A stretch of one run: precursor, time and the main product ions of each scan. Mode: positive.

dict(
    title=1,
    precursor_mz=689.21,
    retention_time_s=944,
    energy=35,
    peaks={527.2498: 9999, 509.2348: 7035, 629.3310: 3493, 347.1607: 1959, 365.2480: 1065, 630.3903: 687, 671.4309: 578, 528.1904: 505}
)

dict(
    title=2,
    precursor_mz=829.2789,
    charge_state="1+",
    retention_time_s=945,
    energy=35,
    peaks={731.1891: 9999, 792.9073: 7074, 682.2561: 6581, 810.9053: 5463, 648.4777: 5356, 591.0441: 4743, 817.6359: 4550, 689.4559: 3530, 333.0070: 3134, 351.1232: 2123}
)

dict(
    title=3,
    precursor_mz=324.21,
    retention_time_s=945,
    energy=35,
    peaks={268.1568: 9999}
)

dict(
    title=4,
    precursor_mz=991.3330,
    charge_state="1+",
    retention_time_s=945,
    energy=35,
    peaks={774.4039: 9999, 613.1189: 6664, 919.2743: 5829, 946.7206: 2438}
)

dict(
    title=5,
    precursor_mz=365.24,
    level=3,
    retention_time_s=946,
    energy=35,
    peaks={203.0955: 9999, 305.0476: 8041, 275.2569: 2159, 347.2757: 796, 184.9827: 640, 306.1731: 610}
)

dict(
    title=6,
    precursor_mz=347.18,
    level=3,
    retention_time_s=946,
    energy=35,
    peaks={185.0419: 9999, 287.1272: 1518, 202.9482: 1036, 259.1672: 970, 329.2220: 718, 306.6679: 662, 317.1788: 567, 211.6680: 418}
)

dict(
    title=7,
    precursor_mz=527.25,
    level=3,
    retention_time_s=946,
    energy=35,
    peaks={365.2200: 9999, 347.1887: 4580, 467.2990: 3542, 185.0557: 508, 202.9751: 399, 347.9410: 397, 437.3286: 360}
)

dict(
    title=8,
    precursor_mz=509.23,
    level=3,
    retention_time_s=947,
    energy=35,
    peaks={347.1682: 9999}
)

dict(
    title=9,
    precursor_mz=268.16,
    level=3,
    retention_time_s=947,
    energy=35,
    peaks={212.0679: 9999, 252.1610: 514}
)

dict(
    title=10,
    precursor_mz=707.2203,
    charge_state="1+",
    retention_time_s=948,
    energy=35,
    peaks={365.1760: 9999, 529.5032: 404}
)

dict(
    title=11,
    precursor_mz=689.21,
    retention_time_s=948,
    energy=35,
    peaks={527.3184: 9999, 509.2126: 6503, 629.2891: 3361, 347.0896: 1882, 365.2487: 1326, 528.3448: 581, 630.2501: 467, 510.3048: 441, 671.2274: 332}
)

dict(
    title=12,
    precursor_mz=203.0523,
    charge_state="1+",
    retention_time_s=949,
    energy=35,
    peaks={185.0378: 9999, 157.0437: 4729, 113.0045: 3733, 143.0891: 2058, 174.9574: 933, 172.9527: 822, 162.0713: 752, 193.9367: 624, 160.9571: 521, 90.9446: 301}
)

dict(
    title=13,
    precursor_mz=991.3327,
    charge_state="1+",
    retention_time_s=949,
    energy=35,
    peaks={354.3243: 9999, 260.3354: 4025}
)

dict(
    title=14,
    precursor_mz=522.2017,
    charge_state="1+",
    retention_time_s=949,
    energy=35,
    peaks={486.7363: 9999, 324.7546: 6869, 504.8924: 4243, 485.7457: 1882, 432.4109: 502, 503.8604: 472, 481.8067: 414, 402.1798: 391}
)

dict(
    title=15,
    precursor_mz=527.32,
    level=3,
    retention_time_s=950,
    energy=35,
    peaks={365.2292: 9999, 347.2632: 3359, 467.3188: 2995, 509.2946: 1121, 203.1098: 796, 407.3301: 704, 426.8837: 313}
)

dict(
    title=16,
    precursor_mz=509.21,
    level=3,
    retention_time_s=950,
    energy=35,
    peaks={347.2335: 9999, 184.8659: 785}
)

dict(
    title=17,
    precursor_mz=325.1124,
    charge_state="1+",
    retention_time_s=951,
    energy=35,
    peaks={268.1335: 9999, 269.2457: 2425, 289.0529: 1056}
)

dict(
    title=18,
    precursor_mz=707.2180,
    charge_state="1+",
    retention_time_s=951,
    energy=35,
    peaks={365.1990: 9999, 653.2516: 421, 544.1990: 369}
)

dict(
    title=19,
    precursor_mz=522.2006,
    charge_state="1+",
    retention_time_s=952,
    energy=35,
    peaks={504.4448: 9999, 324.9930: 8944, 487.1794: 4399, 342.9894: 2517, 371.1388: 1792, 339.9863: 1188, 258.9771: 718, 349.2347: 688, 469.1479: 557, 494.1953: 410, 416.1214: 313}
)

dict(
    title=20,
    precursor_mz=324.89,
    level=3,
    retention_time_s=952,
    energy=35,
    peaks={270.9338: 9999, 288.9187: 9101, 163.0183: 8300, 235.1048: 4855, 145.0569: 3515, 144.2211: 2319, 126.7433: 1937, 253.4456: 1426, 97.1680: 846, 247.3453: 840, 259.1231: 371}
)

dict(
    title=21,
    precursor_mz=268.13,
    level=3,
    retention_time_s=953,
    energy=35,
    peaks={212.1322: 9999, 252.0840: 640}
)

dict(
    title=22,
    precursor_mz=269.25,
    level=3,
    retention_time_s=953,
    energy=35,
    peaks={213.1070: 9999, 212.0975: 3054, 253.2705: 1182}
)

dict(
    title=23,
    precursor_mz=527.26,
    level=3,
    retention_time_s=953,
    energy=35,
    peaks={365.2725: 9999, 347.2410: 5034, 467.2095: 1860, 509.3157: 655, 437.2647: 472, 438.1632: 321}
)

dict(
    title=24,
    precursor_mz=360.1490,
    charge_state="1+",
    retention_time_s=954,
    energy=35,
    peaks={324.9792: 9999, 342.0912: 1400, 342.8963: 1110, 288.9094: 335}
)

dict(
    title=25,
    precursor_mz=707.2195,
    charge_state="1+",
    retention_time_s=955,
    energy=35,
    peaks={365.2452: 9999}
)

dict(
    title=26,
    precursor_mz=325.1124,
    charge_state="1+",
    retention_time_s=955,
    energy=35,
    peaks={268.1938: 9999, 269.1968: 2422, 288.8909: 1035}
)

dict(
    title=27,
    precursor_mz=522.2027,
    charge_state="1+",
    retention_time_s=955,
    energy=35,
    peaks={486.7032: 9999, 324.8009: 8495, 504.8381: 2474, 342.9280: 1687, 340.3548: 1258, 503.5729: 1201, 382.2983: 930, 485.9055: 672, 472.8227: 670, 469.0700: 659, 440.9749: 653, 505.4464: 397, 360.2140: 377, 377.2063: 319}
)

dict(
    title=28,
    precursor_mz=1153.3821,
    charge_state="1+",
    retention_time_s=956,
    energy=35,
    peaks={675.7663: 9999, 455.5454: 8930}
)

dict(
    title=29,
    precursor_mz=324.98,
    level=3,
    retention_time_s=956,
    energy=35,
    peaks={162.9640: 9999, 271.0277: 3562, 289.0029: 3274, 144.8099: 3091, 253.1353: 870, 231.9011: 435, 222.6549: 357}
)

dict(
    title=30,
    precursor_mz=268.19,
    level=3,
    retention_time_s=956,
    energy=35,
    peaks={212.0840: 9999, 252.2352: 460}
)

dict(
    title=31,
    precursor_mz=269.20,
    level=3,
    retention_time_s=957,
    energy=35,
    peaks={213.1345: 9999, 212.0828: 4089, 253.1427: 621}
)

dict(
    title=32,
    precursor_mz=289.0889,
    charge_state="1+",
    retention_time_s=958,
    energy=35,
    peaks={189.0092: 9999, 271.0991: 8832, 279.9481: 1813, 171.1604: 543}
)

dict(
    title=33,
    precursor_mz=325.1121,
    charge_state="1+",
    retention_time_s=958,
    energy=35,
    peaks={268.1381: 9999, 269.2043: 3532, 288.9069: 2380, 271.0669: 555, 212.1497: 372, 258.7671: 309, 307.0338: 309, 162.8839: 308}
)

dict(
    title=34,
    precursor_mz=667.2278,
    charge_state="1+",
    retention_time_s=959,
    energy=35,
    peaks={648.6838: 9999, 384.3481: 9364, 592.8223: 6415, 594.7460: 5971, 630.5059: 5580, 621.2697: 4433, 533.2897: 4348, 504.3749: 3723, 486.9626: 3281, 324.9971: 3020, 271.0981: 2956, 546.9229: 2412, 560.5999: 2264, 549.3115: 2228}
)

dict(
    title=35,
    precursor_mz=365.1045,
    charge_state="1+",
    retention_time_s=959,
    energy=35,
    peaks={306.2285: 9999, 348.2416: 7807, 202.9740: 5663, 204.0833: 5561, 305.2823: 4521, 347.2148: 3527, 276.2164: 2099, 185.0819: 1701, 275.2032: 1506, 320.2301: 635, 307.2282: 549, 335.2001: 444, 186.0793: 417}
)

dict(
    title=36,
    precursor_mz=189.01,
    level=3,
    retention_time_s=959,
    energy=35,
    peaks={96.9967: 9999}
)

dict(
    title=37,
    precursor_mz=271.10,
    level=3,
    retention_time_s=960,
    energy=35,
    peaks={226.9924: 9999, 253.3725: 5478, 103.2163: 4636, 235.0552: 4401, 159.2249: 3940}
)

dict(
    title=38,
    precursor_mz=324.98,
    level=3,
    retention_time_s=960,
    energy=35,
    peaks={162.7346: 9999, 270.8810: 6410, 288.8997: 6093, 144.7677: 1306}
)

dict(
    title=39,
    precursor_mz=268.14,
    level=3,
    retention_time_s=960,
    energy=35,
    peaks={212.0999: 9999, 252.1563: 627}
)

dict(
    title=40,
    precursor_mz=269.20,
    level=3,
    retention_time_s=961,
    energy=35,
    peaks={213.1335: 9999, 211.9926: 3069, 253.2187: 582, 167.1879: 353}
)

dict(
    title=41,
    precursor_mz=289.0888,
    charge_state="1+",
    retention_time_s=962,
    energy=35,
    peaks={189.0855: 9999, 271.0413: 8232, 280.0510: 1035}
)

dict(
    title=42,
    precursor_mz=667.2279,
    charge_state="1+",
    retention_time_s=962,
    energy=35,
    peaks={527.2979: 9999, 569.4379: 9530, 549.0406: 7304, 631.0522: 5380, 592.8651: 4445, 483.0985: 4255, 572.0296: 3779, 541.1971: 3664, 606.9940: 3659, 368.6901: 3440, 324.9480: 2602, 547.2527: 2527, 427.0105: 2189, 486.9410: 2127, 366.8113: 1267, 595.2079: 1124, 457.2787: 1011, 485.3082: 893}
)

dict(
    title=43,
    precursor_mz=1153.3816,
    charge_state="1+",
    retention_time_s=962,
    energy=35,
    peaks={1037.5715: 9999}
)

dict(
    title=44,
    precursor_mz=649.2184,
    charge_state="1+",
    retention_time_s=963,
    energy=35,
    peaks={374.3673: 9999, 391.8499: 4094, 601.0339: 3391, 304.7900: 2939, 408.2768: 2651, 367.2567: 2614, 558.9935: 2223, 529.2596: 1300, 365.0884: 1089}
)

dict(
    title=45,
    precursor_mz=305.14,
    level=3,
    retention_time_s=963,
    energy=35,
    peaks={245.1784: 9999, 287.1830: 799, 275.1373: 732, 185.0818: 599}
)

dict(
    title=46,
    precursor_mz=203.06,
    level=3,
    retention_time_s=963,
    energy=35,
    peaks={185.3009: 9999, 142.7998: 3623}
)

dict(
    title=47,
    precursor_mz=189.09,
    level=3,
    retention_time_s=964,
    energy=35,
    peaks={124.9991: 9999}
)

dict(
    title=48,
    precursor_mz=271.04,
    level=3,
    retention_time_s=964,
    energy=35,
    peaks={198.6302: 9999, 243.2631: 6904, 214.3355: 5366, 140.9118: 4816}
)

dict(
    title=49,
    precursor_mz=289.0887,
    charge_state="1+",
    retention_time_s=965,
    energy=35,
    peaks={189.0250: 9999, 271.1423: 6835, 280.0322: 1322}
)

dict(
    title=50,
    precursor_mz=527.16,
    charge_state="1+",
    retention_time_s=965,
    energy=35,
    peaks={365.1556: 9999, 347.1837: 4101, 467.2940: 2331, 509.2601: 1172}
)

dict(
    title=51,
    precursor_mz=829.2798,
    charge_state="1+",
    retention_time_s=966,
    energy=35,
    peaks={365.1735: 9999, 731.4280: 8075, 648.7025: 6113, 387.2280: 4526, 499.0522: 3554, 674.3679: 3288, 567.7100: 3283, 591.4830: 3112, 277.1968: 3108, 671.3267: 2895, 785.3341: 1929, 589.1806: 1875}
)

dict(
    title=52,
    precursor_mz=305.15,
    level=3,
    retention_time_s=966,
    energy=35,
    peaks={245.1581: 9999, 287.2104: 762, 275.0651: 727, 143.0634: 649, 184.9897: 616}
)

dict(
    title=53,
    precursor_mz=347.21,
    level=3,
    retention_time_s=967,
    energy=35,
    peaks={184.9355: 9999, 203.2784: 8354, 317.1818: 7753, 287.1773: 4599, 259.0511: 2751, 299.1885: 1716, 329.3198: 1666, 319.2885: 1525, 257.1115: 1338, 227.0172: 986, 151.3068: 543}
)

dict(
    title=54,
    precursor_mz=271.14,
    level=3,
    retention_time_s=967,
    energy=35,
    peaks={243.2132: 9999, 190.0408: 4416, 211.3102: 3842, 127.0816: 3757, 188.9742: 3532, 253.3526: 2959, 229.9017: 2418}
)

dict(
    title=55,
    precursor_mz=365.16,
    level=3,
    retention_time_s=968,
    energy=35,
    peaks={203.0786: 9999, 305.2484: 6908, 185.0314: 5849, 347.2125: 3315, 275.0987: 2293, 218.7581: 1116, 334.9452: 443}
)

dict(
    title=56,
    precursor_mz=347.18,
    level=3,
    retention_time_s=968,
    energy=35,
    peaks={184.9945: 9999, 329.0966: 418}
)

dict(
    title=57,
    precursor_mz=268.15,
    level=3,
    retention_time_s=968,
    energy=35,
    peaks={212.1326: 9999, 252.1976: 673}
)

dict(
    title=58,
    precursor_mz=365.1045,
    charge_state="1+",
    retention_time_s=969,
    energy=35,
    peaks={305.1912: 9999, 203.1044: 7973, 347.1256: 7861, 185.0403: 1861, 275.0681: 1492, 245.0533: 602, 335.3180: 510}
)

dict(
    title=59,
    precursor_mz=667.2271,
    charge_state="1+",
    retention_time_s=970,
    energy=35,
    peaks={527.2320: 9999, 549.2946: 3952, 649.2274: 3584, 643.1676: 2761, 488.0853: 1774, 429.2996: 1438, 459.2023: 947}
)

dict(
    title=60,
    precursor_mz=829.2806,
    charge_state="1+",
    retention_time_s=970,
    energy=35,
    peaks={591.1522: 9999, 810.2803: 4350, 694.9258: 4055, 324.9798: 2844, 549.4058: 2341}
)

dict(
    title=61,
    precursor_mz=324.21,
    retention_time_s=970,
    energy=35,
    peaks={268.1321: 9999}
)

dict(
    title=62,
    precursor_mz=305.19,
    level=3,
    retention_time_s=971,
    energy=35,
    peaks={245.1463: 9999, 203.0123: 1128, 184.9792: 1124, 287.2563: 905, 275.1490: 513}
)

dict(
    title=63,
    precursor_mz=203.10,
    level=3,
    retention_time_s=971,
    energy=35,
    peaks={142.7623: 9999}
)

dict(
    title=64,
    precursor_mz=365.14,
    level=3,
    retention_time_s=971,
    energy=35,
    peaks={203.0531: 9999, 305.1763: 6142, 185.0251: 4108, 275.3059: 1805, 245.2527: 1324, 347.3459: 706, 317.0807: 685, 195.7216: 613, 335.2611: 522}
)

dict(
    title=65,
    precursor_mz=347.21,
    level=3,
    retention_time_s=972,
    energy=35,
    peaks={185.0479: 9999, 329.1981: 1053, 317.1371: 981, 305.2646: 583}
)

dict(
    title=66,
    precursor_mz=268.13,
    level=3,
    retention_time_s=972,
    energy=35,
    peaks={212.0554: 9999, 252.1724: 626}
)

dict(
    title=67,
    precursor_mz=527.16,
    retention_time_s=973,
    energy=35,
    peaks={365.1546: 9999, 347.1913: 4162, 467.2325: 2558, 509.1910: 1146}
)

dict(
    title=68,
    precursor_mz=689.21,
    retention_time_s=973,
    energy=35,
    peaks={527.1901: 9999, 509.2659: 7001, 629.4406: 2673, 347.2244: 1743, 365.1871: 1460, 510.2347: 567, 528.1827: 389, 630.5506: 379}
)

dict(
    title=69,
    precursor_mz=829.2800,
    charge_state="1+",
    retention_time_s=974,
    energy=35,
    peaks={429.3767: 9999, 790.8495: 9325, 591.1266: 6425, 629.0223: 5000, 705.4051: 3723, 720.6592: 2951, 711.1581: 2204}
)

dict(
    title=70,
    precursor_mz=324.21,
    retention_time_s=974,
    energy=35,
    peaks={268.2166: 9999}
)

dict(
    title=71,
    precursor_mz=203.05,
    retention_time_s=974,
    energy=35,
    peaks={185.0158: 9999, 112.9109: 3020, 161.0940: 1207, 174.8398: 691, 116.1507: 598, 154.9581: 520, 144.0695: 507}
)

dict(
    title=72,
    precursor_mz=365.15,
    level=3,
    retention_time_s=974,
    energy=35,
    peaks={203.0820: 9999, 305.1837: 9652, 184.9891: 5771, 275.1911: 3449, 347.1247: 1224}
)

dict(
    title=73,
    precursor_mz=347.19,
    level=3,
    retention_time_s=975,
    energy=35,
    peaks={184.9939: 9999, 329.0613: 884}
)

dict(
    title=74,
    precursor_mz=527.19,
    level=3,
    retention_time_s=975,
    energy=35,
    peaks={365.1754: 9999, 347.1470: 9291, 467.1980: 6952, 437.3762: 1506, 509.4706: 834, 305.2552: 746, 203.1572: 601, 468.4621: 587}
)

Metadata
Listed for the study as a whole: food metagenome, blank sample
Mass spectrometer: LTQ-FT (Thermo Fisher Scientific)
This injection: organism: food metagenome; food: Bread
Title: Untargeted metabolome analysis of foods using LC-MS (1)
